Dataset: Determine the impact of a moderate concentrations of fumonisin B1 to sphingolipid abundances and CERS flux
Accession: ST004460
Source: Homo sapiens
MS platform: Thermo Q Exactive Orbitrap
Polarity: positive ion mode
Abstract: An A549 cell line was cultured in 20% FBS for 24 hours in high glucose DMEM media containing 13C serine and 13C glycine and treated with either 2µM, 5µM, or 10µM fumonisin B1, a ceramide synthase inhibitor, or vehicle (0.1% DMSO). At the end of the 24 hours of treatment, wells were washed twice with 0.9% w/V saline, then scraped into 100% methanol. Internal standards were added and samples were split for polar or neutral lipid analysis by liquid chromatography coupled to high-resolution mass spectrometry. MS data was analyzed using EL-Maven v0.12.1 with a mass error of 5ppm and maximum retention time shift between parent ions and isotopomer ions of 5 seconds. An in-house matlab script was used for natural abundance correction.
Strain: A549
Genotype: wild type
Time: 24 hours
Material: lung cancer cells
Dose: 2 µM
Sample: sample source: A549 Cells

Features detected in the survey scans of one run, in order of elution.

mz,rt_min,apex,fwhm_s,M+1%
364.261,11.89,1.8e6,5,-
1492.115,11.89,1.1e6,6,-
361.273,11.89,1.1e6,5,-
757.622,11.89,9.5e5,7,52
1576.169,11.89,6.6e5,4,-
1265.846,11.90,1.4e6,4,-
577.126,11.90,7.8e5,5,-
1456.069,11.90,5.9e5,4,-
1506.087,11.91,1.6e6,3,90
1865.904,11.91,1.1e6,2,-
2209.633,11.91,7.9e5,3,-
535.558,11.92,9.9e5,5,-
355.069,11.92,7.4e5,4,-
1425.052,11.92,6.8e5,4,-
1331.156,11.92,1.3e6,5,106
1266.850,11.92,9.8e5,5,56
1466.153,11.92,8.7e5,3,-
552.562,11.92,8.5e5,6,-
1514.631,11.92,7.7e5,6,123
1901.455,11.93,1.7e6,4,-
1531.654,11.93,1.6e6,4,60
2244.683,11.93,1.2e6,4,80
800.545,11.93,8.4e5,7,-
1489.126,11.94,1.6e6,6,-
1881.924,11.94,9.8e5,3,170
1443.062,11.95,1.8e6,6,127
1900.955,11.95,1.6e6,4,103
1882.427,11.95,1.0e6,4,160
1506.178,11.96,1.0e6,5,-
760.866,11.96,1.0e6,5,-
1862.906,11.96,8.9e5,3,-
1541.862,11.96,7.7e5,3,-
784.290,11.97,9.2e5,6,-
847.617,11.97,7.6e5,11,-
818.638,11.97,7.4e5,9,-
703.574,11.97,4.8e5,6,-
1438.076,11.98,1.6e6,3,58
691.598,11.98,1.1e6,5,-
712.528,11.98,1.0e6,6,-
799.260,11.98,9.2e5,5,-
1436.070,11.99,1.3e6,5,75
731.606,11.99,1.1e6,2,-
1533.110,11.99,8.4e5,3,-
569.300,11.99,7.3e5,3,-
723.495,11.99,6.3e5,8,-
773.528,12.00,1.6e6,5,-
1146.328,12.00,8.0e5,3,-
361.273,12.00,7.6e5,4,-
722.511,12.00,6.3e5,5,-
1500.082,12.01,1.5e6,4,94
1492.170,12.01,9.8e5,4,-
1561.142,12.01,7.9e5,10,-
605.551,12.01,5.3e5,4,-
848.617,12.02,1.5e6,12,54
910.632,12.02,1.3e6,7,69
783.637,12.02,1.2e6,8,-
1555.595,12.02,1.1e6,4,-
812.273,12.02,6.2e5,4,-
856.582,12.03,1.4e6,5,-
1564.656,12.03,1.3e6,3,-
1569.165,12.03,1.1e6,7,-
757.556,12.03,7.0e5,9,-
821.601,12.03,6.4e5,6,-
1560.137,12.04,9.3e5,7,-
314.305,12.04,6.8e5,5,-
753.564,12.05,1.4e6,3,-
835.379,12.05,1.1e6,5,-
547.400,12.05,6.8e5,4,-
798.094,12.05,6.2e5,3,-
813.974,12.05,3.8e5,4,-
664.457,12.05,3.5e5,6,-
1462.085,12.06,1.4e6,5,102
1552.129,12.06,1.3e6,4,104
620.566,12.06,1.3e6,6,46
857.587,12.06,6.6e5,4,-
1498.114,12.06,1.1e6,12,68
763.547,12.06,8.0e5,5,-
1525.141,12.08,1.1e6,4,-
1518.142,12.08,1.0e6,7,-
563.576,12.08,1.0e6,5,-
1603.148,12.08,5.3e5,6,-
762.544,12.09,1.3e6,6,-
1584.195,12.09,1.2e6,11,-
820.581,12.09,6.2e5,3,-
1465.046,12.09,5.3e5,3,-
587.551,12.09,4.9e5,6,-
489.416,12.09,4.9e5,5,-
1919.912,12.09,3.5e5,5,-
756.590,12.10,1.3e6,11,47
714.543,12.10,1.0e6,12,-
623.386,12.10,7.7e5,4,-
679.448,12.10,7.1e5,4,-
564.580,12.10,6.7e5,4,-
1614.230,12.10,4.8e5,4,-
1605.163,12.11,9.4e5,8,-
1602.144,12.11,7.2e5,5,-
749.530,12.11,6.9e5,15,-
879.657,12.11,5.3e5,4,-
580.603,12.11,4.9e5,7,-
932.257,12.11,4.9e5,5,-
